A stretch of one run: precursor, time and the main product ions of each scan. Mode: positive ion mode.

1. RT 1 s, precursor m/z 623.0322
540.0027   100%
623.0316   95%
477.9830   41%
558.0145   38%
475.9872   26%
393.9604   23%
455.9799   20%
413.9671   16%
415.9631   16%
331.9395   14%
541.0060   10%
351.9463   9%
289.9251   6%
457.9755   6%
353.9430   6%
395.9557   5%
333.9351   4%
287.9291   4%
559.0168   4%
291.9213   4%
478.9817   4%
290.9090   4%
373.9529   4%
269.9167   4%
329.9420   3%

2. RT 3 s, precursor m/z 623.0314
623.0309   100%
540.0032   87%
477.9828   32%
558.0146   29%
475.9873   17%
393.9603   15%
455.9809   15%
415.9640   12%
413.9678   11%
541.0040   9%
331.9389   7%
351.9460   7%
457.9760   5%
289.9259   5%
373.9528   4%

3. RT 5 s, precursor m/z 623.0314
623.0308   100%
540.0026   91%
477.9836   36%
558.0142   34%
475.9886   18%
393.9601   18%
455.9798   16%
415.9624   13%
413.9673   11%
541.0048   10%
331.9402   10%
351.9479   7%
457.9764   5%
289.9258   5%
353.9433   5%
478.9864   4%

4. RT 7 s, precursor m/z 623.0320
623.0322   100%
540.0024   88%
477.9828   33%
558.0143   32%
475.9875   19%
393.9609   17%
455.9807   16%
415.9629   14%
413.9668   10%
541.0046   10%
351.9473   9%
331.9389   8%
353.9428   5%
457.9756   5%
289.9249   5%
287.9288   4%
291.9219   4%
478.9838   4%

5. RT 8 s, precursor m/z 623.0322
623.0325   100%
540.0031   90%
477.9840   32%
558.0148   31%
455.9803   17%
393.9613   16%
475.9869   16%
415.9642   12%
413.9679   12%
331.9403   10%
541.0059   8%
351.9478   6%
457.9780   5%
289.9248   4%
478.9779   4%

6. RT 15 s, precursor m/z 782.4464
254.8023   100%
256.7986   94%
258.7983   56%
112.8541   49%
96.8755   49%
114.8519   46%
372.7267   42%
430.6906   40%
162.0176   38%
314.7642   35%
196.8377   34%
374.7213   33%
198.8351   30%
432.6856   27%
316.7582   24%
376.7195   19%
140.0308   18%
312.7674   17%
548.6058   17%
175.9991   17%
527.1539   17%
488.6502   15%
138.8707   15%
550.6017   14%
177.9931   14%
272.7736   14%
200.9978   13%
370.7217   13%

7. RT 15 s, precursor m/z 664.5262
162.0163   100%
96.8768   64%
112.8538   62%
134.9653   60%
256.7989   59%
175.9986   55%
254.8034   49%
177.9920   39%
196.8364   34%
80.8984   33%
114.8498   28%
200.9993   26%
138.8701   26%
371.8789   24%
198.8353   22%
158.9812   22%
193.9925   22%
258.9141   20%
255.9564   19%
258.7943   19%
98.8754   19%
147.9987   17%
257.9531   16%
150.9406   16%
244.9300   15%
314.7622   15%
191.9768   14%
220.8870   14%

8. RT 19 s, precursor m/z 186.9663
120.9765   100%
119.9796   82%
138.9906   72%
137.9939   61%
102.9628   53%
118.9782   48%
101.9658   47%
136.9926   35%
100.9646   25%
84.0326   16%
143.9947   11%
111.9628   7%
110.9612   6%
142.9989   6%
162.0074   5%
142.0000   5%
112.9584   4%
93.0122   4%
130.0470   3%
139.9764   3%

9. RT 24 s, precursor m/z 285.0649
153.0063   100%
135.9769   35%
153.9911   10%
154.0080   8%
133.0108   6%
109.9926   6%
114.9976   5%
84.9812   4%

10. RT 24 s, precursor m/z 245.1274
132.0274   100%
118.9788   43%
86.0128   32%
86.0484   31%
136.9925   28%
197.1023   19%
151.0889   17%
120.9777   12%
84.0315   9%
141.0273   8%
100.9675   8%
116.9464   8%
98.9315   8%
137.9913   7%
70.0117   7%
67.9977   7%
160.9894   7%
133.0284   7%
134.9597   7%
83.9946   6%
110.0288   6%
158.9982   6%
219.0080   6%
179.0084   6%
83.0101   5%
138.9910   5%
119.9800   5%
140.9868   5%

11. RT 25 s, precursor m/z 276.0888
138.0181   100%
144.0296   42%
126.0156   20%
95.9990   20%
98.9304   10%
139.0206   8%
96.9838   7%
98.0150   7%
83.9957   6%
116.9445   6%
134.9577   5%
108.9847   4%
168.0320   4%
174.9601   3%

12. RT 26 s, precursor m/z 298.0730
136.0383   100%
298.0722   79%
226.0444   49%
165.0243   31%
119.0079   20%
123.0028   18%
84.0335   16%
116.9460   16%
147.0120   15%
182.0521   15%
91.0084   14%
150.9343   13%
98.9309   11%
208.0294   11%
116.0285   11%
152.0214   10%
132.9179   10%
166.0213   9%
86.0450   9%
181.0678   8%
194.9737   8%
110.0278   8%
140.9880   8%
141.0315   7%
227.0488   7%
146.0224   7%
273.0786   7%
138.0184   6%

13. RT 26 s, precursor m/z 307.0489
174.9928   100%
150.9343   17%
110.0287   12%
98.9302   12%
127.0492   12%
136.0379   12%
221.0063   10%
170.9628   9%
191.0009   8%
70.0131   8%
175.9959   8%
177.0176   7%
191.9507   7%
84.0280   7%
174.9640   7%
158.9410   7%
185.0228   6%
115.9931   6%
185.1011   6%
142.0845   6%
287.0465   6%
190.0309   6%
147.0321   6%
173.0491   6%
305.0778   6%
157.0379   6%
116.9403   5%

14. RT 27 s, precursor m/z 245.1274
132.0274   100%
118.9782   49%
86.0491   41%
197.1001   33%
83.9958   31%
86.0126   30%
136.9919   24%
120.0396   23%
151.0877   20%
100.9650   19%
150.9332   17%
98.9307   15%
83.0115   14%
116.9450   14%
160.9944   14%
116.0295   12%
243.1117   12%
140.9852   10%
70.0126   10%
102.9613   9%
101.9680   9%
182.9784   8%
197.0639   8%
67.9981   8%
141.0312   8%
98.0158   7%
149.9270   7%
158.0528   7%

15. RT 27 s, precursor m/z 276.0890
138.0183   100%
144.0294   45%
126.0154   26%
95.9987   21%
98.9310   10%
108.9855   9%
98.0140   8%
83.9956   7%
116.9444   7%
139.0202   5%
96.9835   4%
108.0023   4%
84.0336   3%
132.9211   3%

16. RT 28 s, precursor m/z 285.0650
153.0063   100%
135.9771   31%
153.9916   14%
109.9923   11%
137.0096   8%
133.0104   7%
70.0134   4%
84.0293   3%
127.0479   3%
70.9617   3%

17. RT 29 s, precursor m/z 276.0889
138.0178   100%
144.0300   31%
126.0158   19%
95.9991   15%
98.9304   13%
98.0151   12%
83.9963   8%
96.9845   7%
108.9860   7%
116.9446   6%
146.0253   6%
126.9999   5%
139.0220   4%
134.9570   4%
97.0061   3%
114.0127   3%
150.9327   3%
168.0336   3%

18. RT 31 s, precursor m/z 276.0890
138.0180   100%
144.0302   52%
126.0154   26%
95.9987   23%
98.9307   18%
146.0254   12%
98.0147   11%
116.9448   11%
108.9860   9%
96.9826   9%
83.9963   8%
152.9715   7%
132.9216   7%
150.9352   7%
107.0076   7%
139.0219   6%
134.9601   5%
84.9926   4%
145.0315   4%
168.0368   3%
186.0470   3%
84.0319   3%

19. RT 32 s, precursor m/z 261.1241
98.9302   100%
116.9447   54%
134.9588   35%
152.9722   26%
86.0482   23%
83.9970   19%
99.9770   19%
176.9792   12%
160.0099   12%
194.9897   10%
136.9908   8%
110.0278   6%
132.0077   6%
158.9641   5%
160.9979   4%
102.0087   4%
100.9636   4%
156.0674   4%
157.9827   4%
112.9911   3%
136.0352   3%
114.0223   3%
155.0246   3%
107.0038   3%

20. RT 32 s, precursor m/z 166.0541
120.0412   100%
103.0107   63%
121.0435   13%
93.0237   8%
79.0057   8%
109.9935   7%
123.9727   6%
139.0862   6%
105.0239   6%
118.9772   5%
136.9942   5%
140.9742   5%
80.9430   4%
91.0078   4%
133.9855   4%
105.0011   4%
126.0159   4%

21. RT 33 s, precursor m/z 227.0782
181.0672   100%
83.9962   64%
125.0318   33%
70.0132   26%
116.0282   18%
209.0687   11%
182.0707   11%
153.0691   10%
84.0333   3%
166.9874   3%
104.9893   3%
140.9786   3%

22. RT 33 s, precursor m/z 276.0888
138.0177   100%
98.9307   46%
144.0302   38%
116.9445   36%
126.0161   26%
132.9208   24%
134.9582   21%
146.0249   19%
98.0159   18%
107.0041   16%
194.9919   13%
150.9346   12%
95.9993   12%
152.9741   11%
176.9777   10%
163.0534   10%
120.0406   9%
91.0062   9%
173.9499   8%
145.0340   8%
84.0312   8%
84.9906   7%
139.0216   7%
136.0376   7%
155.9428   7%
174.9388   7%
83.9947   6%
108.9892   6%

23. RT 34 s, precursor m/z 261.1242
98.9309   100%
116.9451   28%
134.9603   23%
86.0488   17%
152.9721   16%
194.9888   7%
176.9758   5%
100.9633   4%
110.0286   4%
160.0092   4%
176.9517   3%
130.0104   3%

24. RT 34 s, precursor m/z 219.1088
98.9302   100%
116.9451   68%
134.9596   31%
152.9726   15%
130.0271   9%
86.0479   8%
71.9006   5%
118.9795   4%
158.0252   4%
150.9340   4%

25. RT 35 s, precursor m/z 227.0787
181.0672   100%
83.9969   60%
125.0323   32%
70.0134   31%
98.9308   20%
209.0659   16%
116.9449   12%
182.0722   11%
153.0657   10%
134.9602   9%
116.0291   9%
98.0148   7%
104.9898   6%
152.9724   6%
118.9801   6%
140.9817   6%
100.9636   4%
126.0357   3%
158.9482   3%
108.0373   3%

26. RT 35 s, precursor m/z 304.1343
86.0487   100%
201.0963   97%
155.0836   27%
98.9303   13%
283.0383   13%
132.9190   12%
84.0326   11%
141.0664   11%
142.0477   10%
115.9924   9%
104.0108   9%
194.9700   8%
184.0679   8%
159.0242   8%
127.0106   8%
87.9919   7%
124.0407   7%
133.0235   7%
284.0460   7%
183.0838   7%
134.9186   7%
132.0280   7%
115.0079   6%
150.9333   6%
189.0938   6%
126.0118   6%
140.0721   6%
156.0688   6%

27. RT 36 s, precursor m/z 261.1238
98.9305   100%
116.9461   55%
134.9586   39%
86.0489   24%
152.9705   15%
194.9911   13%
148.0241   12%
158.9629   8%
130.0114   7%
118.9799   6%
176.9763   6%
99.9780   5%
120.0408   5%
110.0273   5%
213.0040   5%
179.0827   4%
156.0104   4%
100.9354   4%
157.9763   4%
156.0670   3%
100.9640   3%

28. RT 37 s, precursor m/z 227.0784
181.0672   100%
125.0313   39%
83.9961   39%
70.0128   38%
98.9299   32%
116.9454   31%
134.9589   17%
153.0680   8%
152.9732   8%
71.9010   7%
209.0678   5%
182.0692   5%
104.9887   5%
140.9789   4%
72.8869   4%
136.0379   4%
113.9226   4%
116.0329   4%
136.9898   3%
110.0272   3%

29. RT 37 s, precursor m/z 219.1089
98.9310   100%
116.9440   59%
134.9585   33%
86.0482   23%
152.9731   10%
132.0648   8%
71.9009   6%
132.0078   6%
133.9231   4%

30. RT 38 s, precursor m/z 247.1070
86.0483   100%
73.9727   34%
132.0631   25%
155.0843   19%
201.0968   10%
98.9293   10%
132.9189   8%
87.9911   6%
113.0662   6%
87.0519   6%
69.9773   4%
141.0655   4%
110.0550   4%
130.0474   4%
202.0976   4%
71.9003   3%
134.9645   3%
184.0686   3%

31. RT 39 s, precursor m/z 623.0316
623.0329   100%
540.0032   97%
558.0140   33%
477.9845   31%
393.9598   18%
475.9885   18%
455.9812   15%
415.9628   13%
413.9685   10%
331.9395   9%
351.9462   8%
541.0051   8%
289.9263   5%
457.9758   4%
353.9405   4%

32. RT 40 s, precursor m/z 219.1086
98.9307   100%
116.9446   60%
134.9597   35%
152.9720   16%
86.0474   8%
142.9206   4%
99.9339   4%
71.8983   3%
158.9587   3%

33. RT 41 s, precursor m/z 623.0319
623.0313   100%
540.0026   83%
477.9821   32%
558.0121   26%
475.9867   19%
393.9595   15%
455.9798   14%
415.9617   11%
413.9684   11%
331.9390   8%
541.0056   7%
351.9471   7%
457.9753   4%
289.9263   4%
473.1037   4%
478.9810   4%
175.0033   4%

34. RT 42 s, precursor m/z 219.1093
98.9305   100%
116.9453   67%
134.9589   39%
152.9732   12%
86.0487   11%
158.0280   10%
157.0414   4%
132.0644   4%
176.9766   4%
135.0555   3%
130.0279   3%

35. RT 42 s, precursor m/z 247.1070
86.0489   100%
73.9724   42%
116.9443   27%
98.9307   25%
201.0973   18%
132.0638   17%
155.0856   13%
141.0665   13%
87.9921   12%
134.9592   10%
87.0519   9%
84.0321   8%
109.9835   8%
69.9772   8%
99.9342   8%
90.9027   8%
158.0278   8%
183.0847   8%
152.9719   7%
113.0660   7%
150.9354   7%
130.0468   7%
132.9202   7%
147.0778   7%
186.0465   6%
162.9873   6%
99.9950   6%
124.0469   6%

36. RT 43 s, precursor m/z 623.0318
623.0321   100%
540.0027   79%
477.9825   30%
558.0150   30%
475.9871   17%
393.9604   16%
455.9803   13%
415.9629   12%
413.9684   9%
541.0078   9%
331.9395   8%
351.9475   6%
457.9782   5%
289.9263   5%
291.9221   4%
353.9438   4%

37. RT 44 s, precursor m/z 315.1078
149.0248   100%
104.9904   41%
263.0978   11%
150.0305   9%
86.0475   8%
169.0638   7%
201.0942   6%
141.0669   6%
143.0801   5%
144.9809   5%
144.0454   5%
98.9308   5%
120.0411   5%
171.0402   4%
132.0590   4%
202.0164   4%
158.0519   4%
116.9462   4%
142.0513   4%
245.0829   3%
164.0488   3%
140.9571   3%
151.0309   3%
112.0334   3%
156.9922   3%

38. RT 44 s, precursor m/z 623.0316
623.0320   100%
540.0033   89%
477.9832   35%
558.0143   32%
475.9865   20%
393.9609   18%
455.9799   17%
413.9681   14%
415.9628   11%
331.9398   11%
541.0037   9%
351.9472   6%
289.9242   5%
457.9762   5%
353.9418   4%
291.9208   4%
333.9332   4%

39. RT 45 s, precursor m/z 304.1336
86.0487   100%
132.0638   86%
143.0822   61%
145.0238   43%
127.0104   38%
99.0105   22%
132.9203   22%
189.0940   17%
132.0260   16%
99.9947   16%
109.9813   14%
201.0959   13%
116.9428   12%
83.9966   12%
173.0266   12%
147.0424   12%
150.9365   11%
130.0277   10%
69.9763   10%
240.1051   9%
146.0284   9%
73.9716   9%
86.0124   9%
98.9302   8%
142.9186   7%
172.9892   7%
104.0084   7%
117.0264   7%

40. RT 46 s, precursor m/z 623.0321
623.0320   100%
540.0028   93%
477.9839   35%
558.0140   30%
475.9873   22%
393.9594   18%
455.9807   17%
415.9629   14%
413.9674   12%
541.0051   10%
331.9400   8%
351.9470   8%
457.9753   5%
289.9249   5%
395.9542   5%
353.9379   4%

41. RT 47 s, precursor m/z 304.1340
132.0641   100%
86.0486   82%
145.0251   73%
143.0819   63%
127.0114   47%
189.0952   25%
240.1124   16%
99.0106   15%
173.0237   15%
150.9323   11%
127.9939   11%
73.9727   9%
141.9927   8%
87.9897   8%
84.9910   7%
144.0850   7%
69.9775   7%
115.9927   7%
83.9959   7%
127.0461   6%
132.0287   6%
110.0275   6%
85.9763   6%
99.9935   5%
87.0542   5%
147.0427   5%
146.0229   5%
117.0250   4%

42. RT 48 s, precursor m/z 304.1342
86.0490   100%
132.0635   95%
145.0253   87%
143.0819   62%
189.0940   26%
127.0117   20%
173.0254   20%
127.9947   18%
99.9929   15%
99.0094   12%
155.0119   11%
69.9771   11%
73.9725   11%
240.1133   10%
183.0840   9%
133.0652   8%
150.9360   8%
98.9289   7%
132.9199   6%
120.0409   6%
87.0514   6%
84.0323   6%
201.0964   5%
87.9914   5%
110.0286   5%
152.9563   5%
115.9910   5%
132.0285   5%

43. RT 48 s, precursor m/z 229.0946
83.9959   100%
98.9312   50%
72.0298   31%
116.9448   28%
183.0829   22%
118.0465   16%
138.0566   14%
155.0836   13%
184.0857   11%
152.9725   11%
134.9592   10%
195.0312   6%
181.0677   6%
84.9999   6%
114.9682   5%
127.9784   5%
149.0235   5%
117.9499   5%

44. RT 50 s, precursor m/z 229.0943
83.9965   100%
72.0292   42%
98.9303   31%
183.0821   19%
138.0551   18%
134.9594   8%
116.9464   7%
152.9733   7%
85.0013   6%
104.9876   4%
140.9879   4%
158.9979   4%
195.0216   4%
119.0504   3%
125.0294   3%
189.0170   3%

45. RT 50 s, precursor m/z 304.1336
132.0639   100%
86.0485   89%
143.0816   69%
145.0255   41%
127.9945   40%
189.0951   38%
173.0236   19%
127.0096   18%
240.1118   16%
133.0681   12%
101.0263   11%
99.0107   10%
83.9974   9%
69.9777   9%
98.9299   8%
99.9926   8%
150.9361   8%
85.9731   7%
132.0287   7%
128.0677   7%
141.9956   6%
132.9254   6%
194.9716   6%
152.9557   5%
292.0130   5%
113.9957   5%
146.0284   5%
73.9742   5%

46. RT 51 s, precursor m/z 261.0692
98.9306   100%
116.9449   71%
134.9589   48%
83.9956   26%
152.9726   21%
132.9938   20%
167.0519   16%
150.0218   13%
130.0111   9%
194.9910   9%
104.0087   8%
122.0178   6%
213.0611   6%
176.9792   6%
60.9555   5%
86.0517   4%
175.9897   4%
100.9631   4%
100.9265   4%
84.0308   3%

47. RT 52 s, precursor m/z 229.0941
83.9960   100%
72.0297   38%
183.0831   33%
138.0557   14%
84.9990   12%
98.9314   11%
118.0455   8%
104.9890   5%
181.0655   5%
155.0841   5%
70.0123   5%
134.9585   4%
86.0493   4%

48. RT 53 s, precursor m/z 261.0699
98.9305   100%
116.9452   49%
134.9593   42%
83.9968   20%
152.9725   15%
167.0484   15%
213.0613   11%
150.0240   10%
132.9954   8%
104.0088   8%
139.9654   7%
176.9797   7%
158.9630   6%
194.9905   5%
130.0099   5%
84.0330   4%
195.0493   3%
121.0631   3%
143.0261   3%

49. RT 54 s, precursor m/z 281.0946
120.0406   100%
98.9301   15%
103.0098   11%
116.9444   10%
166.0542   7%
121.0434   7%
146.0233   4%
131.0113   4%
134.9595   4%
107.0062   3%
73.9727   3%

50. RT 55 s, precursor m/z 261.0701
98.9307   100%
116.9448   51%
134.9586   26%
152.9727   17%
83.9957   15%
167.0500   15%
176.9763   11%
195.0479   8%
132.9954   8%
104.0108   5%
194.9916   5%
170.0322   4%
139.9652   4%
175.9924   4%
150.0237   3%
102.0147   3%
99.9340   3%
135.9617   3%

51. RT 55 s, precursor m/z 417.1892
132.0279   100%
86.0480   50%
173.0247   27%
145.0258   24%
143.0449   21%
247.1122   12%
171.0464   10%
86.0105   10%
175.0062   9%
258.1241   8%
133.0305   8%
127.0104   7%
245.0883   7%
190.0219   6%
211.0829   6%
317.0334   6%
337.0901   6%
174.0308   5%
144.0469   5%
299.0166   5%
116.9433   5%
129.0610   5%
167.0492   5%
229.0949   5%
128.0703   4%
244.0915   4%
246.1253   4%
289.0295   4%

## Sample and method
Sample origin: Photobacterium galatheae
Instrument: impact HD
This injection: strain: DSM 100496; medium: DSMZ medium 830; setting: growth temperature 28 C; extract: water
Data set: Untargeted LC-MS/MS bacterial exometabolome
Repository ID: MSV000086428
